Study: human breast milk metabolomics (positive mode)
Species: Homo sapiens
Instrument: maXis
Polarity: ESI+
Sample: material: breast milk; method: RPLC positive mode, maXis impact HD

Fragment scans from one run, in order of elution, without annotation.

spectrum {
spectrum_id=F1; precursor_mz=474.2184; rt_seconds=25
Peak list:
pico 51.0310 intens. 2
pico 57.0118 intens. 2
pico 81.0334 intens. 2
pico 85.0283 intens. 4
pico 86.0967 intens. 36
pico 87.1003 intens. 4
pico 91.0394 intens. 2
pico 95.9149 intens. 2
pico 97.0358 intens. 2
pico 98.0329 intens. 2
pico 109.0269 intens. 3
pico 115.0372 intens. 3
pico 127.0386 intens. 2
pico 130.0519 intens. 2
pico 132.1026 intens. 100
pico 133.1057 intens. 7
pico 145.0495 intens. 15
pico 160.1086 intens. 2
pico 163.0603 intens. 7
pico 208.0274 intens. 2
pico 249.1006 intens. 2
pico 321.0557 intens. 2
}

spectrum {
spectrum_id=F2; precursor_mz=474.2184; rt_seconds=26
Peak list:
pico 85.0278 intens. 7
pico 86.0965 intens. 47
pico 91.0404 intens. 4
pico 91.0586 intens. 4
pico 94.8839 intens. 4
pico 110.0371 intens. 5
pico 115.0427 intens. 5
pico 127.0365 intens. 7
pico 131.8998 intens. 4
pico 132.1019 intens. 100
pico 133.1050 intens. 11
pico 134.1053 intens. 9
pico 145.0513 intens. 12
pico 146.0514 intens. 7
pico 158.0953 intens. 4
pico 163.0611 intens. 10
pico 164.0693 intens. 4
pico 200.0435 intens. 9
pico 242.9274 intens. 5
pico 295.0212 intens. 5
pico 308.9622 intens. 4
pico 347.4127 intens. 5
}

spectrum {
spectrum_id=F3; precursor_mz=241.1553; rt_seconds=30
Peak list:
pico 84.0816 intens. 24
pico 96.0903 intens. 13
pico 97.0305 intens. 22
pico 98.0975 intens. 12
pico 98.9741 intens. 14
pico 102.9386 intens. 10
pico 114.0538 intens. 11
pico 115.0623 intens. 14
pico 119.0170 intens. 11
pico 124.9932 intens. 11
pico 126.0131 intens. 12
pico 126.9524 intens. 11
pico 128.1064 intens. 29
pico 129.1136 intens. 12
pico 144.1024 intens. 11
pico 144.9752 intens. 14
pico 165.0338 intens. 12
pico 168.1031 intens. 13
pico 177.9822 intens. 11
pico 183.0297 intens. 11
pico 192.9220 intens. 11
pico 241.1544 intens. 100
}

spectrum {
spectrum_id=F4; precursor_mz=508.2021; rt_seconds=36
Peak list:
pico 84.0766 intens. 6
pico 110.0683 intens. 11
pico 120.0809 intens. 100
pico 121.0847 intens. 16
pico 121.9208 intens. 6
pico 122.0877 intens. 8
pico 131.0519 intens. 11
pico 136.0690 intens. 6
pico 149.0822 intens. 5
pico 166.0869 intens. 68
pico 167.0960 intens. 7
pico 170.9987 intens. 7
pico 186.0802 intens. 5
pico 214.0395 intens. 5
pico 261.0270 intens. 6
pico 279.0413 intens. 12
pico 286.9375 intens. 6
pico 321.0533 intens. 10
pico 322.2036 intens. 7
pico 351.0405 intens. 6
pico 365.1056 intens. 13
pico 437.0527 intens. 6
}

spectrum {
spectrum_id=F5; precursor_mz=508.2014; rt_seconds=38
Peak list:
pico 97.0298 intens. 13
pico 120.0816 intens. 100
pico 121.0831 intens. 13
pico 164.9310 intens. 10
pico 166.0858 intens. 47
pico 167.0896 intens. 20
pico 200.0407 intens. 11
pico 201.0034 intens. 11
pico 257.9404 intens. 10
pico 261.0274 intens. 26
pico 264.9729 intens. 10
pico 266.9796 intens. 10
pico 275.0163 intens. 13
pico 277.0077 intens. 21
pico 279.0431 intens. 35
pico 281.0386 intens. 10
pico 295.1441 intens. 12
pico 307.0721 intens. 10
pico 321.0489 intens. 15
pico 331.9966 intens. 12
pico 359.4003 intens. 11
pico 371.9476 intens. 10
}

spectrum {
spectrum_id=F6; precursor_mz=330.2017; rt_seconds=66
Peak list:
pico 98.0605 intens. 12
pico 104.9978 intens. 10
pico 108.0444 intens. 10
pico 123.1134 intens. 11
pico 125.0153 intens. 13
pico 141.9916 intens. 13
pico 149.0198 intens. 13
pico 149.0623 intens. 17
pico 164.9872 intens. 12
pico 175.0067 intens. 11
pico 181.0047 intens. 12
pico 186.9362 intens. 13
pico 187.9922 intens. 10
pico 191.0049 intens. 11
pico 196.9293 intens. 12
pico 199.0803 intens. 10
pico 201.0005 intens. 11
pico 217.1179 intens. 100
pico 218.1216 intens. 16
pico 219.0267 intens. 11
pico 236.9173 intens. 11
pico 275.1514 intens. 12
}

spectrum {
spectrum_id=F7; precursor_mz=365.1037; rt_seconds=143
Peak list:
pico 116.9678 intens. 10
pico 130.9764 intens. 10
pico 131.0042 intens. 9
pico 145.8909 intens. 8
pico 152.9590 intens. 9
pico 164.9898 intens. 10
pico 175.1506 intens. 9
pico 178.9780 intens. 10
pico 184.9737 intens. 10
pico 203.9025 intens. 12
pico 219.0209 intens. 9
pico 226.0174 intens. 15
pico 252.9209 intens. 10
pico 262.9126 intens. 13
pico 266.9991 intens. 8
pico 268.1437 intens. 8
pico 282.1294 intens. 13
pico 288.9053 intens. 12
pico 295.0895 intens. 10
pico 337.2072 intens. 10
pico 353.8409 intens. 8
pico 365.1030 intens. 100
}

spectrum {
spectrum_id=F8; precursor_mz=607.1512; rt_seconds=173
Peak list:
pico 44.9739 intens. 2
pico 129.1008 intens. 3
pico 136.0755 intens. 3
pico 146.0710 intens. 2
pico 152.0530 intens. 3
pico 225.0900 intens. 2
pico 226.0260 intens. 8
pico 244.1309 intens. 3
pico 249.1821 intens. 3
pico 275.1710 intens. 2
pico 296.1282 intens. 3
pico 301.0728 intens. 100
pico 301.1918 intens. 2
pico 302.0766 intens. 12
pico 303.0696 intens. 7
pico 319.0829 intens. 3
pico 329.0672 intens. 12
pico 329.1490 intens. 3
pico 348.2058 intens. 3
pico 372.1951 intens. 3
pico 437.2562 intens. 3
pico 482.1602 intens. 2
}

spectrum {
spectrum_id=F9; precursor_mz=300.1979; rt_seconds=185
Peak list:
pico 82.9830 intens. 10
pico 84.0785 intens. 19
pico 84.0931 intens. 12
pico 87.0424 intens. 9
pico 99.0447 intens. 16
pico 100.0770 intens. 8
pico 102.0920 intens. 79
pico 103.0938 intens. 12
pico 105.0772 intens. 10
pico 111.1031 intens. 9
pico 115.0383 intens. 8
pico 123.1190 intens. 30
pico 145.0498 intens. 82
pico 146.0505 intens. 15
pico 181.9983 intens. 9
pico 192.9245 intens. 8
pico 193.1445 intens. 9
pico 202.1082 intens. 100
pico 203.1126 intens. 12
pico 203.9194 intens. 8
pico 228.1248 intens. 10
pico 232.9928 intens. 10
}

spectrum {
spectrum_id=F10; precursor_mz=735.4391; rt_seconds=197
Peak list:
pico 86.0973 intens. 3
pico 157.1355 intens. 3
pico 185.1296 intens. 7
pico 195.1122 intens. 3
pico 212.1396 intens. 5
pico 226.1191 intens. 18
pico 227.1060 intens. 4
pico 282.1812 intens. 3
pico 295.1795 intens. 3
pico 298.2116 intens. 6
pico 310.1745 intens. 3
pico 323.1710 intens. 18
pico 341.1817 intens. 17
pico 342.1875 intens. 3
pico 395.2649 intens. 4
pico 436.2534 intens. 4
pico 438.2343 intens. 100
pico 439.2374 intens. 22
pico 440.2396 intens. 4
pico 551.3170 intens. 5
pico 620.3766 intens. 8
pico 735.4374 intens. 7
}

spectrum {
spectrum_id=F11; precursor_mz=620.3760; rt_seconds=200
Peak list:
pico 99.9980 intens. 10
pico 198.1474 intens. 9
pico 287.9474 intens. 13
pico 290.0068 intens. 9
pico 291.9372 intens. 9
pico 292.9234 intens. 11
pico 331.9568 intens. 15
pico 333.9448 intens. 13
pico 351.9577 intens. 13
pico 352.0178 intens. 10
pico 373.9624 intens. 14
pico 393.9652 intens. 16
pico 413.9802 intens. 11
pico 415.9710 intens. 24
pico 455.9893 intens. 20
pico 475.9922 intens. 22
pico 477.9892 intens. 50
pico 478.9839 intens. 11
pico 540.0060 intens. 100
pico 541.0112 intens. 12
pico 558.0206 intens. 42
pico 559.0184 intens. 9
}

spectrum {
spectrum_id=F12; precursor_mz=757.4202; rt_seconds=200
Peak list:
pico 84.0438 intens. 8
pico 116.0718 intens. 6
pico 127.1200 intens. 5
pico 129.1022 intens. 13
pico 147.0841 intens. 5
pico 157.0633 intens. 7
pico 173.1251 intens. 12
pico 174.1330 intens. 6
pico 227.1077 intens. 5
pico 240.1373 intens. 8
pico 279.1323 intens. 5
pico 286.1972 intens. 5
pico 312.1534 intens. 6
pico 417.1625 intens. 5
pico 475.2063 intens. 6
pico 500.2928 intens. 8
pico 596.3295 intens. 6
pico 660.3647 intens. 16
pico 671.3241 intens. 7
pico 713.4537 intens. 5
pico 720.3466 intens. 5
pico 757.4224 intens. 100
}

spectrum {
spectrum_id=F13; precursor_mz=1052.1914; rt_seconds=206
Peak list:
pico 84.0785 intens. 13
pico 102.0731 intens. 12
pico 126.0546 intens. 33
pico 127.0416 intens. 13
pico 138.0552 intens. 99
pico 168.0659 intens. 70
pico 186.0771 intens. 17
pico 187.0800 intens. 15
pico 204.0860 intens. 100
pico 205.0909 intens. 16
pico 237.1346 intens. 12
pico 249.1588 intens. 12
pico 266.1242 intens. 13
pico 365.1094 intens. 14
pico 366.1402 intens. 88
pico 367.1452 intens. 27
pico 407.1657 intens. 13
pico 562.2665 intens. 12
pico 579.2796 intens. 13
pico 666.3361 intens. 17
pico 691.3610 intens. 22
pico 862.4773 intens. 12
}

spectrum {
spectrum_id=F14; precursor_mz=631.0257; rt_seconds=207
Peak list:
pico 101.0735 intens. 27
pico 115.0873 intens. 41
pico 169.1340 intens. 54
pico 183.1479 intens. 31
pico 198.1248 intens. 66
pico 200.1026 intens. 98
pico 201.0876 intens. 57
pico 202.0894 intens. 27
pico 211.1417 intens. 32
pico 218.1168 intens. 31
pico 226.1187 intens. 85
pico 339.1989 intens. 30
pico 354.1774 intens. 100
pico 365.1967 intens. 28
pico 414.2327 intens. 38
pico 436.2291 intens. 44
pico 453.2452 intens. 54
pico 454.2442 intens. 28
pico 467.2574 intens. 50
pico 538.3331 intens. 26
pico 552.3234 intens. 40
pico 566.3303 intens. 80
}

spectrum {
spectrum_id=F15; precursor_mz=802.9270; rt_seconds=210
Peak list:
pico 115.0868 intens. 7
pico 183.1497 intens. 10
pico 198.1254 intens. 12
pico 211.1430 intens. 5
pico 226.1193 intens. 64
pico 227.1228 intens. 7
pico 230.1147 intens. 8
pico 231.0997 intens. 10
pico 248.1242 intens. 12
pico 322.1748 intens. 5
pico 327.1649 intens. 12
pico 328.1533 intens. 10
pico 339.2021 intens. 6
pico 345.1768 intens. 100
pico 346.1799 intens. 19
pico 377.2181 intens. 6
pico 436.2551 intens. 10
pico 470.2441 intens. 6
pico 555.3129 intens. 7
pico 581.2734 intens. 7
pico 709.3344 intens. 7
pico 726.3580 intens. 6
}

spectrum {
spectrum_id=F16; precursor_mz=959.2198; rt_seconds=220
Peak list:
pico 86.0960 intens. 5
pico 102.0558 intens. 2
pico 143.1192 intens. 3
pico 171.1117 intens. 4
pico 183.1499 intens. 28
pico 184.1546 intens. 3
pico 189.1231 intens. 9
pico 190.1279 intens. 2
pico 211.1438 intens. 27
pico 212.1492 intens. 5
pico 270.1448 intens. 3
pico 274.0936 intens. 2
pico 284.1586 intens. 3
pico 286.1763 intens. 100
pico 287.1811 intens. 19
pico 288.1806 intens. 2
pico 366.1490 intens. 2
pico 385.2441 intens. 5
pico 788.1157 intens. 2
pico 858.4004 intens. 5
pico 858.9034 intens. 6
pico 859.4099 intens. 2
}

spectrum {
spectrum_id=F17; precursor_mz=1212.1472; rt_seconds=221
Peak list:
pico 110.0697 intens. 26
pico 126.0553 intens. 37
pico 138.0553 intens. 33
pico 139.0573 intens. 27
pico 159.0882 intens. 26
pico 168.0666 intens. 35
pico 186.0752 intens. 52
pico 204.0877 intens. 64
pico 205.0889 intens. 29
pico 212.1019 intens. 27
pico 252.1080 intens. 47
pico 366.1424 intens. 47
pico 450.2072 intens. 27
pico 578.2655 intens. 52
pico 666.3491 intens. 21
pico 668.4276 intens. 21
pico 691.3510 intens. 28
pico 692.3488 intens. 24
pico 854.4340 intens. 21
pico 864.4978 intens. 24
pico 1153.0985 intens. 25
pico 1212.1445 intens. 100
}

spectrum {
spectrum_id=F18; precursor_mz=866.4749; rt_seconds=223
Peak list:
pico 110.0713 intens. 53
pico 136.0771 intens. 37
pico 169.1331 intens. 40
pico 183.1502 intens. 64
pico 197.1298 intens. 53
pico 211.1453 intens. 45
pico 226.1189 intens. 48
pico 233.1295 intens. 73
pico 252.1090 intens. 51
pico 261.1235 intens. 100
pico 298.1755 intens. 47
pico 325.1873 intens. 32
pico 345.1775 intens. 92
pico 360.1897 intens. 32
pico 415.2532 intens. 55
pico 426.2322 intens. 45
pico 461.2331 intens. 36
pico 589.2973 intens. 57
pico 659.3473 intens. 33
pico 729.3973 intens. 38
pico 862.4766 intens. 30
pico 866.4756 intens. 56
}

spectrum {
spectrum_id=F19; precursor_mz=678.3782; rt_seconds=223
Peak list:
pico 115.0871 intens. 37
pico 129.1031 intens. 41
pico 136.0766 intens. 28
pico 143.1184 intens. 59
pico 169.1352 intens. 59
pico 171.1131 intens. 100
pico 183.1465 intens. 20
pico 197.1266 intens. 43
pico 198.1248 intens. 32
pico 199.1073 intens. 29
pico 211.1469 intens. 29
pico 225.1573 intens. 19
pico 226.1203 intens. 81
pico 226.1534 intens. 27
pico 227.1026 intens. 81
pico 261.0950 intens. 30
pico 270.1816 intens. 54
pico 271.1846 intens. 23
pico 305.1843 intens. 23
pico 337.1513 intens. 21
pico 340.1867 intens. 40
pico 600.2646 intens. 26
}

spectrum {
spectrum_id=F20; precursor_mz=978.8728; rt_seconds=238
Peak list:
pico 101.0717 intens. 57
pico 169.0973 intens. 64
pico 169.1317 intens. 50
pico 185.1299 intens. 25
pico 204.0859 intens. 33
pico 211.1430 intens. 24
pico 226.1189 intens. 96
pico 227.1048 intens. 26
pico 240.1724 intens. 37
pico 268.1671 intens. 100
pico 310.2111 intens. 42
pico 313.1870 intens. 73
pico 367.2340 intens. 76
pico 368.2333 intens. 31
pico 381.2460 intens. 35
pico 480.3177 intens. 84
pico 481.2741 intens. 38
pico 580.3458 intens. 71
pico 676.4406 intens. 30
pico 679.4124 intens. 57
pico 973.9871 intens. 38
pico 974.4978 intens. 27
}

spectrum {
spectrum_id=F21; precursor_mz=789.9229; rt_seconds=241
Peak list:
pico 101.0719 intens. 55
pico 110.0714 intens. 69
pico 115.0851 intens. 41
pico 129.0680 intens. 36
pico 129.1017 intens. 36
pico 132.0766 intens. 49
pico 136.0762 intens. 48
pico 169.1331 intens. 61
pico 183.1486 intens. 57
pico 197.1291 intens. 53
pico 205.1164 intens. 86
pico 209.0560 intens. 40
pico 211.1454 intens. 59
pico 226.0828 intens. 77
pico 226.1168 intens. 100
pico 243.1105 intens. 100
pico 244.0941 intens. 60
pico 280.1632 intens. 71
pico 353.1902 intens. 44
pico 355.1228 intens. 42
pico 372.1506 intens. 96
pico 415.2540 intens. 48
}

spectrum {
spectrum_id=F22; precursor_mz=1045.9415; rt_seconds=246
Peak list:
pico 101.0724 intens. 36
pico 169.1349 intens. 72
pico 197.1322 intens. 64
pico 205.1204 intens. 36
pico 226.1221 intens. 76
pico 233.1290 intens. 36
pico 244.0953 intens. 65
pico 272.1821 intens. 35
pico 280.1687 intens. 69
pico 298.1841 intens. 43
pico 300.1736 intens. 55
pico 354.1787 intens. 91
pico 373.1386 intens. 54
pico 414.2396 intens. 100
pico 426.2440 intens. 60
pico 453.2502 intens. 58
pico 468.2663 intens. 46
pico 486.2222 intens. 48
pico 552.3229 intens. 50
pico 572.3331 intens. 45
pico 599.3107 intens. 42
pico 613.8389 intens. 41
}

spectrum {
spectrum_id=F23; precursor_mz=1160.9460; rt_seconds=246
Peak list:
pico 126.0557 intens. 13
pico 138.0576 intens. 73
pico 144.0661 intens. 16
pico 168.0679 intens. 45
pico 169.1365 intens. 22
pico 186.0780 intens. 25
pico 204.0893 intens. 100
pico 214.1613 intens. 11
pico 242.1563 intens. 14
pico 274.0952 intens. 75
pico 282.1847 intens. 16
pico 292.1032 intens. 11
pico 366.1436 intens. 82
pico 367.1479 intens. 11
pico 407.1779 intens. 11
pico 414.1671 intens. 11
pico 415.2608 intens. 19
pico 426.2395 intens. 11
pico 438.2422 intens. 11
pico 657.2355 intens. 11
pico 862.4841 intens. 20
pico 1154.5909 intens. 15
}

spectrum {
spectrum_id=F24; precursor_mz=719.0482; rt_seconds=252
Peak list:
pico 84.0465 intens. 15
pico 101.0713 intens. 19
pico 130.0527 intens. 22
pico 169.1335 intens. 23
pico 183.1502 intens. 32
pico 198.1227 intens. 34
pico 211.1403 intens. 24
pico 226.1196 intens. 100
pico 226.1554 intens. 15
pico 231.0984 intens. 20
pico 305.1638 intens. 18
pico 323.1715 intens. 19
pico 325.2134 intens. 27
pico 327.1734 intens. 15
pico 328.1494 intens. 16
pico 339.2012 intens. 15
pico 345.1761 intens. 58
pico 397.2437 intens. 19
pico 436.2527 intens. 46
pico 481.2681 intens. 25
pico 598.3076 intens. 25
pico 661.3446 intens. 15
}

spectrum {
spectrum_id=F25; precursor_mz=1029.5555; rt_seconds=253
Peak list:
pico 101.0695 intens. 29
pico 110.0721 intens. 30
pico 126.0563 intens. 44
pico 136.0753 intens. 41
pico 169.1342 intens. 29
pico 183.1513 intens. 47
pico 197.1304 intens. 100
pico 204.0877 intens. 49
pico 205.1168 intens. 46
pico 226.1199 intens. 30
pico 227.1779 intens. 29
pico 274.0910 intens. 31
pico 280.1656 intens. 42
pico 298.1758 intens. 56
pico 408.2239 intens. 30
pico 426.2376 intens. 80
pico 569.8036 intens. 29
pico 572.3290 intens. 42
pico 729.4034 intens. 48
pico 784.9473 intens. 33
pico 862.4803 intens. 32
pico 933.5245 intens. 30
}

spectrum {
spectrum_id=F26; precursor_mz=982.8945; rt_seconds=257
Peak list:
pico 147.0769 intens. 11
pico 183.1476 intens. 12
pico 204.0873 intens. 4
pico 211.1458 intens. 9
pico 226.1205 intens. 10
pico 227.1066 intens. 5
pico 233.1289 intens. 9
pico 243.1449 intens. 5
pico 244.1299 intens. 100
pico 245.1328 intens. 17
pico 261.1223 intens. 6
pico 323.1710 intens. 9
pico 354.1791 intens. 9
pico 407.1911 intens. 4
pico 408.2599 intens. 6
pico 436.2545 intens. 7
pico 453.2462 intens. 6
pico 454.2489 intens. 5
pico 504.2450 intens. 36
pico 505.2475 intens. 17
pico 533.2984 intens. 4
pico 552.3104 intens. 5
}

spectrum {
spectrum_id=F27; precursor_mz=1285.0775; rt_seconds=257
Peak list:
pico 138.0553 intens. 46
pico 183.1515 intens. 36
pico 185.1286 intens. 77
pico 186.0764 intens. 41
pico 195.1175 intens. 36
pico 204.0881 intens. 100
pico 218.1139 intens. 39
pico 226.1185 intens. 45
pico 244.1298 intens. 48
pico 298.2114 intens. 45
pico 323.1735 intens. 92
pico 366.1393 intens. 94
pico 395.2687 intens. 40
pico 414.2341 intens. 39
pico 438.2361 intens. 78
pico 453.2432 intens. 41
pico 620.3713 intens. 45
pico 621.3799 intens. 41
pico 1185.6777 intens. 60
pico 1186.0128 intens. 52
pico 1186.3457 intens. 41
pico 1285.0748 intens. 73
}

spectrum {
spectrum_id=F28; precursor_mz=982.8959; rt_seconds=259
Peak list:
pico 126.0563 intens. 5
pico 138.0521 intens. 5
pico 147.0771 intens. 7
pico 183.1485 intens. 7
pico 186.0758 intens. 5
pico 197.1275 intens. 6
pico 204.0860 intens. 12
pico 211.1445 intens. 4
pico 226.1202 intens. 17
pico 227.1024 intens. 11
pico 244.1293 intens. 100
pico 245.1318 intens. 15
pico 261.1147 intens. 5
pico 323.1699 intens. 11
pico 354.1781 intens. 7
pico 436.2552 intens. 8
pico 453.2444 intens. 7
pico 454.2438 intens. 5
pico 504.2442 intens. 24
pico 505.2442 intens. 7
pico 552.3188 intens. 7
pico 946.0806 intens. 5
}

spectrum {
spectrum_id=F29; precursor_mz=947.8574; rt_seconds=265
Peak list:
pico 86.0969 intens. 40
pico 101.0719 intens. 34
pico 138.0553 intens. 65
pico 147.0766 intens. 59
pico 168.0655 intens. 49
pico 169.1323 intens. 46
pico 181.0925 intens. 36
pico 183.1462 intens. 45
pico 186.0769 intens. 39
pico 197.1274 intens. 61
pico 203.1211 intens. 47
pico 204.0873 intens. 43
pico 211.1433 intens. 54
pico 226.1194 intens. 100
pico 233.1288 intens. 48
pico 245.1252 intens. 34
pico 248.1250 intens. 98
pico 261.1239 intens. 98
pico 298.1740 intens. 44
pico 376.1885 intens. 61
pico 444.2458 intens. 72
pico 507.2331 intens. 36
}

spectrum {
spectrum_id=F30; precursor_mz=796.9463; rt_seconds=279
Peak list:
pico 110.0706 intens. 62
pico 116.0701 intens. 79
pico 120.0798 intens. 39
pico 129.1011 intens. 77
pico 181.0948 intens. 34
pico 183.1481 intens. 67
pico 185.1627 intens. 25
pico 198.1247 intens. 25
pico 211.1415 intens. 100
pico 217.1329 intens. 72
pico 226.1179 intens. 69
pico 226.1534 intens. 40
pico 245.1248 intens. 54
pico 312.1927 intens. 21
pico 326.2044 intens. 24
pico 339.2013 intens. 33
pico 428.2812 intens. 33
pico 507.2237 intens. 47
pico 508.2234 intens. 24
pico 527.3115 intens. 34
pico 555.3068 intens. 22
pico 739.4611 intens. 49
}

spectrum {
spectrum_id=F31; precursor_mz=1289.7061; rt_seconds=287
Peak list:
pico 138.0545 intens. 27
pico 169.1339 intens. 33
pico 183.1492 intens. 50
pico 186.0743 intens. 32
pico 197.1284 intens. 30
pico 204.0882 intens. 46
pico 211.1425 intens. 100
pico 226.1165 intens. 93
pico 229.1193 intens. 30
pico 244.1633 intens. 54
pico 268.1661 intens. 29
pico 282.1779 intens. 29
pico 326.1670 intens. 82
pico 340.1583 intens. 40
pico 345.1727 intens. 72
pico 346.1800 intens. 28
pico 366.1358 intens. 63
pico 367.2312 intens. 42
pico 410.2380 intens. 33
pico 436.2493 intens. 41
pico 481.3164 intens. 28
pico 1017.5454 intens. 28
}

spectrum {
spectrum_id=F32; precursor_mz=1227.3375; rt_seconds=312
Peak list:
pico 169.1327 intens. 34
pico 171.1147 intens. 23
pico 197.1301 intens. 23
pico 198.1266 intens. 34
pico 204.0860 intens. 22
pico 226.1183 intens. 71
pico 227.1064 intens. 24
pico 268.1694 intens. 45
pico 310.2227 intens. 23
pico 339.1928 intens. 24
pico 340.1580 intens. 28
pico 344.1926 intens. 22
pico 358.1958 intens. 100
pico 359.2012 intens. 27
pico 519.3047 intens. 24
pico 584.3146 intens. 22
pico 660.3629 intens. 31
pico 677.3727 intens. 22
pico 776.4619 intens. 30
pico 780.4316 intens. 24
pico 975.5630 intens. 26
pico 1074.5892 intens. 22
}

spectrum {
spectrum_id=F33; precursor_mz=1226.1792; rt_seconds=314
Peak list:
pico 138.0572 intens. 31
pico 169.1327 intens. 30
pico 183.1497 intens. 43
pico 211.1442 intens. 30
pico 226.1194 intens. 52
pico 268.1667 intens. 51
pico 337.1510 intens. 63
pico 338.1512 intens. 39
pico 367.2348 intens. 29
pico 410.2422 intens. 59
pico 434.2007 intens. 31
pico 480.3175 intens. 44
pico 519.2911 intens. 47
pico 547.2879 intens. 100
pico 548.2881 intens. 27
pico 566.3279 intens. 33
pico 584.3081 intens. 38
pico 636.3068 intens. 28
pico 660.3716 intens. 71
pico 661.3690 intens. 39
pico 823.4368 intens. 57
pico 1168.6078 intens. 28
}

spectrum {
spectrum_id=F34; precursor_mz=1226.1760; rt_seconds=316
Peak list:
pico 169.1022 intens. 23
pico 183.1499 intens. 21
pico 211.1439 intens. 22
pico 226.1205 intens. 44
pico 244.1699 intens. 29
pico 261.1218 intens. 20
pico 268.1663 intens. 27
pico 324.2260 intens. 25
pico 337.1539 intens. 51
pico 340.1633 intens. 29
pico 410.2399 intens. 39
pico 434.2072 intens. 32
pico 436.2526 intens. 23
pico 519.2974 intens. 27
pico 520.3000 intens. 24
pico 547.2881 intens. 100
pico 548.2858 intens. 34
pico 632.3746 intens. 20
pico 660.3698 intens. 77
pico 661.3727 intens. 26
pico 823.4387 intens. 21
pico 846.4252 intens. 26
}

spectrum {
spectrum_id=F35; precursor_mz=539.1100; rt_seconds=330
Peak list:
pico 104.1081 intens. 23
pico 123.1113 intens. 7
pico 128.1059 intens. 8
pico 170.8862 intens. 8
pico 173.0968 intens. 8
pico 184.0732 intens. 23
pico 315.1460 intens. 7
pico 345.8474 intens. 7
pico 394.8867 intens. 8
pico 407.0847 intens. 9
pico 436.8370 intens. 8
pico 438.0851 intens. 8
pico 440.9348 intens. 7
pico 447.0584 intens. 8
pico 450.0891 intens. 18
pico 451.0964 intens. 11
pico 453.0813 intens. 12
pico 464.1024 intens. 7
pico 480.0987 intens. 9
pico 482.0918 intens. 21
pico 509.1181 intens. 7
pico 539.1108 intens. 100
}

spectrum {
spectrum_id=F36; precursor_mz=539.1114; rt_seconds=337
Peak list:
pico 59.0653 intens. 8
pico 104.1049 intens. 6
pico 142.9360 intens. 6
pico 184.0750 intens. 13
pico 186.0811 intens. 8
pico 189.0923 intens. 6
pico 273.1405 intens. 6
pico 301.0748 intens. 6
pico 315.0542 intens. 6
pico 374.0618 intens. 8
pico 405.8562 intens. 6
pico 409.8747 intens. 6
pico 437.0738 intens. 6
pico 450.0746 intens. 7
pico 452.1086 intens. 8
pico 476.9241 intens. 6
pico 480.0938 intens. 15
pico 481.0922 intens. 8
pico 497.5544 intens. 6
pico 509.1059 intens. 9
pico 527.0984 intens. 6
pico 539.1091 intens. 100
}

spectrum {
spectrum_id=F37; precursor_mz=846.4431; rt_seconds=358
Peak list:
pico 107.0853 intens. 4
pico 111.0428 intens. 3
pico 119.0861 intens. 100
pico 120.0885 intens. 9
pico 129.0552 intens. 7
pico 133.0659 intens. 3
pico 135.0805 intens. 48
pico 136.0846 intens. 5
pico 147.0671 intens. 10
pico 148.0661 intens. 4
pico 281.1384 intens. 23
pico 282.1418 intens. 4
pico 283.1445 intens. 2
pico 295.1148 intens. 3
pico 397.2003 intens. 2
pico 415.2114 intens. 65
pico 415.2785 intens. 2
pico 416.2169 intens. 14
pico 417.2168 intens. 4
pico 432.2332 intens. 3
pico 437.1938 intens. 62
pico 438.1971 intens. 3
}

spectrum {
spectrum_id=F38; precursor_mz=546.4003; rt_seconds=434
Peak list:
pico 104.1079 intens. 18
pico 121.0661 intens. 13
pico 133.0848 intens. 10
pico 146.9804 intens. 29
pico 156.0773 intens. 7
pico 165.0905 intens. 9
pico 172.0967 intens. 8
pico 209.1155 intens. 6
pico 217.1686 intens. 8
pico 233.1903 intens. 11
pico 234.1970 intens. 10
pico 247.2039 intens. 27
pico 248.2086 intens. 11
pico 291.2336 intens. 12
pico 292.2359 intens. 8
pico 297.1659 intens. 6
pico 341.3016 intens. 12
pico 443.2419 intens. 8
pico 487.2771 intens. 100
pico 488.2830 intens. 27
pico 489.2837 intens. 9
pico 544.2578 intens. 8
}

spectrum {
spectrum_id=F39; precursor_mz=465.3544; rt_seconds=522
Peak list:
pico 169.0359 intens. 13
pico 176.9601 intens. 13
pico 186.1111 intens. 16
pico 194.9817 intens. 16
pico 200.8627 intens. 10
pico 204.0701 intens. 10
pico 220.9729 intens. 9
pico 240.0876 intens. 11
pico 251.2798 intens. 12
pico 262.9224 intens. 9
pico 267.1163 intens. 10
pico 271.3205 intens. 11
pico 286.1640 intens. 9
pico 304.1942 intens. 11
pico 353.2334 intens. 10
pico 354.2302 intens. 17
pico 379.2212 intens. 9
pico 381.3416 intens. 10
pico 393.1862 intens. 10
pico 421.4655 intens. 10
pico 463.2966 intens. 21
pico 465.3561 intens. 100
}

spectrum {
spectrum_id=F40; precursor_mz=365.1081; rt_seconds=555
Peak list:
pico 90.9795 intens. 10
pico 121.0990 intens. 11
pico 127.1166 intens. 13
pico 137.1389 intens. 11
pico 149.0227 intens. 12
pico 163.9790 intens. 10
pico 168.1132 intens. 11
pico 184.8920 intens. 8
pico 196.1339 intens. 9
pico 203.0571 intens. 11
pico 213.0798 intens. 9
pico 273.1559 intens. 8
pico 279.1945 intens. 11
pico 295.1670 intens. 10
pico 305.0777 intens. 13
pico 319.3014 intens. 8
pico 325.2071 intens. 13
pico 326.3408 intens. 8
pico 347.3007 intens. 10
pico 363.1399 intens. 8
pico 363.2592 intens. 13
pico 365.1064 intens. 100
}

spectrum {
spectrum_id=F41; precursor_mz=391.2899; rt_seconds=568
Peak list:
pico 90.9784 intens. 11
pico 101.0651 intens. 15
pico 102.0628 intens. 11
pico 107.9698 intens. 11
pico 149.0260 intens. 100
pico 156.0824 intens. 9
pico 176.1520 intens. 10
pico 183.1214 intens. 9
pico 184.0803 intens. 9
pico 184.8921 intens. 22
pico 185.8905 intens. 9
pico 194.1613 intens. 12
pico 201.1251 intens. 8
pico 213.0178 intens. 10
pico 223.0052 intens. 9
pico 281.1761 intens. 9
pico 289.2570 intens. 9
pico 324.0816 intens. 11
pico 347.2259 intens. 8
pico 349.1659 intens. 11
pico 357.1976 intens. 11
pico 388.1907 intens. 9
}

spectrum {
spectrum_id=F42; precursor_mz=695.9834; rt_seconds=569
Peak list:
pico 87.0444 intens. 100
pico 107.9652 intens. 41
pico 117.0949 intens. 44
pico 158.9704 intens. 49
pico 175.1358 intens. 69
pico 203.1320 intens. 60
pico 226.9601 intens. 39
pico 255.0257 intens. 43
pico 313.2031 intens. 42
pico 319.2086 intens. 51
pico 346.8042 intens. 60
pico 359.2073 intens. 89
pico 365.1105 intens. 51
pico 377.2560 intens. 40
pico 408.8242 intens. 43
pico 417.2570 intens. 47
pico 448.8164 intens. 43
pico 568.4041 intens. 43
pico 631.4088 intens. 52
pico 646.9730 intens. 43
pico 675.4603 intens. 41
pico 675.9583 intens. 51
}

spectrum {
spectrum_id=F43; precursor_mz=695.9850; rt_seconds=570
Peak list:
pico 87.0448 intens. 100
pico 117.0959 intens. 58
pico 118.0972 intens. 39
pico 141.8973 intens. 44
pico 185.0801 intens. 37
pico 190.9071 intens. 40
pico 237.1485 intens. 36
pico 258.1690 intens. 38
pico 261.1722 intens. 45
pico 262.2509 intens. 38
pico 269.9586 intens. 37
pico 285.8231 intens. 35
pico 341.1971 intens. 47
pico 408.9576 intens. 39
pico 417.2559 intens. 70
pico 419.3092 intens. 36
pico 473.2894 intens. 78
pico 509.3075 intens. 35
pico 591.3883 intens. 42
pico 649.4250 intens. 40
pico 650.6602 intens. 40
pico 675.4681 intens. 47
}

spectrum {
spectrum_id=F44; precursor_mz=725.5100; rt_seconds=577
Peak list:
pico 87.0465 intens. 100
pico 96.0829 intens. 38
pico 99.0843 intens. 41
pico 107.9707 intens. 35
pico 117.0929 intens. 52
pico 145.0836 intens. 37
pico 157.1246 intens. 28
pico 190.9044 intens. 29
pico 200.1288 intens. 29
pico 203.1322 intens. 88
pico 216.9295 intens. 33
pico 226.9629 intens. 34
pico 233.1794 intens. 54
pico 261.1798 intens. 41
pico 342.8239 intens. 28
pico 365.1234 intens. 32
pico 399.2483 intens. 39
pico 446.7334 intens. 37
pico 488.8129 intens. 28
pico 640.9196 intens. 31
pico 707.4703 intens. 38
pico 723.4657 intens. 29
}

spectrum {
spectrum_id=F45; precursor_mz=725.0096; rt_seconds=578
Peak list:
pico 87.0465 intens. 80
pico 115.0759 intens. 28
pico 117.0981 intens. 54
pico 158.9679 intens. 26
pico 175.1349 intens. 43
pico 184.8966 intens. 53
pico 189.1354 intens. 30
pico 203.1344 intens. 100
pico 204.1406 intens. 37
pico 229.1479 intens. 48
pico 233.1804 intens. 39
pico 234.1838 intens. 31
pico 255.1621 intens. 27
pico 261.1760 intens. 39
pico 284.8377 intens. 27
pico 319.2212 intens. 34
pico 353.9959 intens. 27
pico 365.1287 intens. 27
pico 417.2595 intens. 33
pico 474.8419 intens. 28
pico 475.3878 intens. 29
pico 591.3861 intens. 29
}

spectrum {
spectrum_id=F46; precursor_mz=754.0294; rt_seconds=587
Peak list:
pico 87.0475 intens. 100
pico 88.0490 intens. 15
pico 115.0565 intens. 15
pico 117.0936 intens. 13
pico 137.1085 intens. 12
pico 145.0874 intens. 23
pico 184.8998 intens. 14
pico 200.1271 intens. 12
pico 203.1314 intens. 32
pico 234.1805 intens. 13
pico 243.9445 intens. 13
pico 252.8859 intens. 13
pico 261.1775 intens. 18
pico 262.1783 intens. 12
pico 341.2035 intens. 20
pico 359.2139 intens. 14
pico 399.2440 intens. 16
pico 401.2458 intens. 13
pico 420.8799 intens. 12
pico 611.9203 intens. 12
pico 649.4363 intens. 16
pico 733.5067 intens. 20
}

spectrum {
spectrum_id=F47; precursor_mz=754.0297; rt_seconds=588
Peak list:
pico 87.0462 intens. 100
pico 88.0533 intens. 44
pico 113.0652 intens. 32
pico 117.0933 intens. 64
pico 140.0947 intens. 32
pico 157.1260 intens. 69
pico 160.1127 intens. 31
pico 163.1149 intens. 28
pico 184.8959 intens. 52
pico 200.1236 intens. 45
pico 203.1327 intens. 96
pico 216.9301 intens. 30
pico 255.1614 intens. 28
pico 341.2069 intens. 30
pico 365.1154 intens. 63
pico 417.2532 intens. 58
pico 430.2914 intens. 29
pico 475.3007 intens. 32
pico 535.3492 intens. 30
pico 733.5165 intens. 41
pico 733.9946 intens. 43
pico 754.0298 intens. 28
}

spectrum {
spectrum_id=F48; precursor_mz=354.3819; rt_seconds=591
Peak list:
pico 88.0789 intens. 21
pico 96.9207 intens. 8
pico 101.0760 intens. 12
pico 125.1363 intens. 10
pico 132.9895 intens. 9
pico 133.1045 intens. 10
pico 135.1211 intens. 8
pico 141.1272 intens. 9
pico 148.9865 intens. 12
pico 172.1739 intens. 11
pico 182.8944 intens. 8
pico 216.9690 intens. 9
pico 225.0631 intens. 9
pico 230.1432 intens. 8
pico 231.1183 intens. 10
pico 232.1500 intens. 9
pico 284.3020 intens. 41
pico 285.3049 intens. 13
pico 296.2318 intens. 9
pico 310.3378 intens. 8
pico 352.3706 intens. 10
pico 354.3793 intens. 100
}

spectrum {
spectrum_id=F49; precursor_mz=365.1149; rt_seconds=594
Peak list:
pico 55.0447 intens. 9
pico 123.0835 intens. 9
pico 123.1209 intens. 9
pico 149.0982 intens. 9
pico 152.1109 intens. 9
pico 162.9170 intens. 10
pico 184.8893 intens. 18
pico 185.0487 intens. 10
pico 185.8906 intens. 14
pico 197.0794 intens. 9
pico 203.0580 intens. 17
pico 228.0011 intens. 10
pico 235.1338 intens. 9
pico 237.1621 intens. 10
pico 247.1719 intens. 11
pico 265.1641 intens. 9
pico 305.1646 intens. 9
pico 321.1389 intens. 9
pico 328.8794 intens. 9
pico 363.1841 intens. 11
pico 363.2318 intens. 10
pico 365.1137 intens. 100
}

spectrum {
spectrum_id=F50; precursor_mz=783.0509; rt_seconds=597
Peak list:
pico 80.9514 intens. 33
pico 87.0491 intens. 59
pico 97.0675 intens. 33
pico 107.9727 intens. 33
pico 158.9678 intens. 37
pico 175.1386 intens. 53
pico 203.1325 intens. 100
pico 226.9516 intens. 47
pico 229.1449 intens. 82
pico 233.1782 intens. 39
pico 261.1772 intens. 89
pico 287.1941 intens. 33
pico 341.1927 intens. 35
pico 359.2043 intens. 34
pico 417.2594 intens. 36
pico 418.2620 intens. 36
pico 533.3411 intens. 40
pico 629.4269 intens. 34
pico 631.4283 intens. 45
pico 707.4687 intens. 35
pico 762.7378 intens. 33
pico 763.0311 intens. 56
}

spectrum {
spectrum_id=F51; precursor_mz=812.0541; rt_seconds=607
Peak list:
pico 87.0456 intens. 100
pico 97.0632 intens. 22
pico 117.0919 intens. 51
pico 159.1420 intens. 23
pico 175.1335 intens. 30
pico 200.1282 intens. 47
pico 200.9529 intens. 27
pico 203.1275 intens. 81
pico 216.9263 intens. 26
pico 233.1719 intens. 36
pico 261.1723 intens. 47
pico 278.9435 intens. 22
pico 365.0995 intens. 26
pico 399.2383 intens. 27
pico 415.2329 intens. 29
pico 417.2460 intens. 78
pico 533.3699 intens. 27
pico 573.3705 intens. 23
pico 649.4101 intens. 33
pico 705.4329 intens. 35
pico 791.5285 intens. 34
pico 809.5212 intens. 39
}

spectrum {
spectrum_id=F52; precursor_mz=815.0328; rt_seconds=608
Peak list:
pico 46.9918 intens. 8
pico 87.0439 intens. 23
pico 88.0480 intens. 7
pico 102.0993 intens. 8
pico 200.1207 intens. 11
pico 203.1288 intens. 12
pico 229.1470 intens. 10
pico 232.9082 intens. 8
pico 259.1687 intens. 9
pico 287.6860 intens. 7
pico 341.1975 intens. 9
pico 359.2168 intens. 9
pico 417.2478 intens. 12
pico 418.2388 intens. 7
pico 475.2819 intens. 29
pico 515.3334 intens. 11
pico 533.3273 intens. 9
pico 604.4010 intens. 8
pico 707.4619 intens. 11
pico 765.4926 intens. 14
pico 791.5291 intens. 11
pico 815.0339 intens. 100
}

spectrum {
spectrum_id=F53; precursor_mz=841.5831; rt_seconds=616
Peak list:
pico 87.0437 intens. 100
pico 115.0760 intens. 29
pico 117.0914 intens. 73
pico 145.0831 intens. 29
pico 157.1099 intens. 20
pico 177.1137 intens. 21
pico 200.1221 intens. 54
pico 203.1301 intens. 69
pico 204.1329 intens. 19
pico 229.1346 intens. 19
pico 244.1751 intens. 18
pico 249.1201 intens. 19
pico 261.1664 intens. 27
pico 285.8383 intens. 21
pico 319.2140 intens. 33
pico 341.1960 intens. 31
pico 399.2299 intens. 22
pico 417.2496 intens. 31
pico 475.2831 intens. 31
pico 511.3912 intens. 20
pico 533.3409 intens. 33
pico 649.4171 intens. 26
}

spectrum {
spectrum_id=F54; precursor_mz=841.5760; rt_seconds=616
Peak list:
pico 87.0445 intens. 97
pico 88.0466 intens. 22
pico 117.0910 intens. 100
pico 155.0758 intens. 21
pico 203.1260 intens. 87
pico 204.1327 intens. 37
pico 215.1698 intens. 31
pico 226.9472 intens. 22
pico 261.1700 intens. 32
pico 287.1738 intens. 25
pico 291.2246 intens. 30
pico 316.7080 intens. 19
pico 337.2113 intens. 20
pico 341.1897 intens. 21
pico 349.2459 intens. 21
pico 399.2243 intens. 19
pico 417.2429 intens. 41
pico 533.3235 intens. 27
pico 591.3716 intens. 37
pico 820.5525 intens. 18
pico 821.0529 intens. 22
pico 823.5275 intens. 18
}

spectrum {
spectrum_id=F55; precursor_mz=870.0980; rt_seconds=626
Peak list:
pico 87.0451 intens. 97
pico 102.0993 intens. 25
pico 157.1213 intens. 28
pico 177.1189 intens. 24
pico 200.1248 intens. 31
pico 203.1303 intens. 100
pico 204.1327 intens. 22
pico 229.1376 intens. 23
pico 233.1792 intens. 38
pico 250.9051 intens. 22
pico 258.1579 intens. 24
pico 261.1753 intens. 35
pico 319.2116 intens. 34
pico 338.2268 intens. 22
pico 341.1935 intens. 41
pico 342.2160 intens. 25
pico 472.3904 intens. 25
pico 475.2762 intens. 29
pico 533.4066 intens. 23
pico 601.2531 intens. 22
pico 765.4892 intens. 23
pico 858.5696 intens. 24
}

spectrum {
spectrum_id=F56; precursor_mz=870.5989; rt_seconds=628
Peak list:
pico 87.0457 intens. 100
pico 99.0850 intens. 40
pico 117.0940 intens. 71
pico 145.0861 intens. 41
pico 175.1337 intens. 86
pico 177.1189 intens. 43
pico 200.1233 intens. 98
pico 203.1262 intens. 90
pico 206.1428 intens. 35
pico 229.1465 intens. 54
pico 233.1700 intens. 47
pico 255.1454 intens. 33
pico 261.1707 intens. 69
pico 287.1907 intens. 37
pico 319.2141 intens. 75
pico 320.2128 intens. 31
pico 370.9789 intens. 33
pico 399.2581 intens. 32
pico 417.2408 intens. 43
pico 475.2944 intens. 31
pico 579.2083 intens. 32
pico 649.4107 intens. 35
}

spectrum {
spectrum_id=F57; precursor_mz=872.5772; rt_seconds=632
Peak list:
pico 87.0441 intens. 61
pico 186.1168 intens. 16
pico 200.1199 intens. 17
pico 203.1264 intens. 42
pico 203.1628 intens. 19
pico 209.1161 intens. 17
pico 234.1722 intens. 20
pico 255.1675 intens. 16
pico 261.1672 intens. 19
pico 279.1928 intens. 16
pico 342.2053 intens. 16
pico 359.2134 intens. 22
pico 363.2060 intens. 16
pico 451.9015 intens. 22
pico 558.9047 intens. 18
pico 573.3679 intens. 16
pico 641.3980 intens. 16
pico 705.4321 intens. 16
pico 766.4984 intens. 17
pico 851.0732 intens. 18
pico 865.6853 intens. 17
pico 872.5733 intens. 100
}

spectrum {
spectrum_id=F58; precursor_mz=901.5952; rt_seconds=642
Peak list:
pico 87.0441 intens. 21
pico 90.9788 intens. 13
pico 115.0708 intens. 10
pico 117.0904 intens. 10
pico 157.1220 intens. 10
pico 200.1207 intens. 43
pico 203.1249 intens. 12
pico 206.1368 intens. 12
pico 255.1514 intens. 11
pico 258.1608 intens. 10
pico 261.1671 intens. 15
pico 292.2112 intens. 10
pico 314.2009 intens. 10
pico 475.3085 intens. 14
pico 533.3417 intens. 11
pico 574.3714 intens. 12
pico 734.9183 intens. 13
pico 765.4921 intens. 16
pico 847.9543 intens. 11
pico 879.1051 intens. 13
pico 881.5692 intens. 12
pico 901.5942 intens. 100
}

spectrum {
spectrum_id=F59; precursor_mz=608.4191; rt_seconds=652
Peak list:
pico 136.1203 intens. 3
pico 187.0698 intens. 2
pico 216.9200 intens. 2
pico 221.0086 intens. 2
pico 241.1127 intens. 3
pico 283.2596 intens. 2
pico 291.1661 intens. 3
pico 318.0893 intens. 2
pico 319.1573 intens. 2
pico 327.1581 intens. 2
pico 330.2105 intens. 2
pico 344.2270 intens. 3
pico 349.7255 intens. 2
pico 359.2088 intens. 2
pico 362.1648 intens. 2
pico 371.0020 intens. 2
pico 443.3346 intens. 2
pico 447.2987 intens. 2
pico 560.2117 intens. 2
pico 592.6522 intens. 2
pico 605.4243 intens. 2
pico 608.4204 intens. 100
}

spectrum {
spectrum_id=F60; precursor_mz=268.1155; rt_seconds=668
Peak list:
pico 87.0439 intens. 46
pico 101.0607 intens. 100
pico 102.0661 intens. 14
pico 112.0752 intens. 8
pico 128.0629 intens. 8
pico 152.1069 intens. 17
pico 154.1238 intens. 11
pico 172.1018 intens. 26
pico 173.1058 intens. 8
pico 183.1047 intens. 9
pico 184.0878 intens. 9
pico 186.1104 intens. 19
pico 186.2138 intens. 8
pico 193.0901 intens. 9
pico 223.1335 intens. 11
pico 224.2408 intens. 8
pico 225.1475 intens. 12
pico 227.2543 intens. 9
pico 240.0975 intens. 10
pico 240.2639 intens. 12
pico 266.1543 intens. 11
pico 268.1141 intens. 8
}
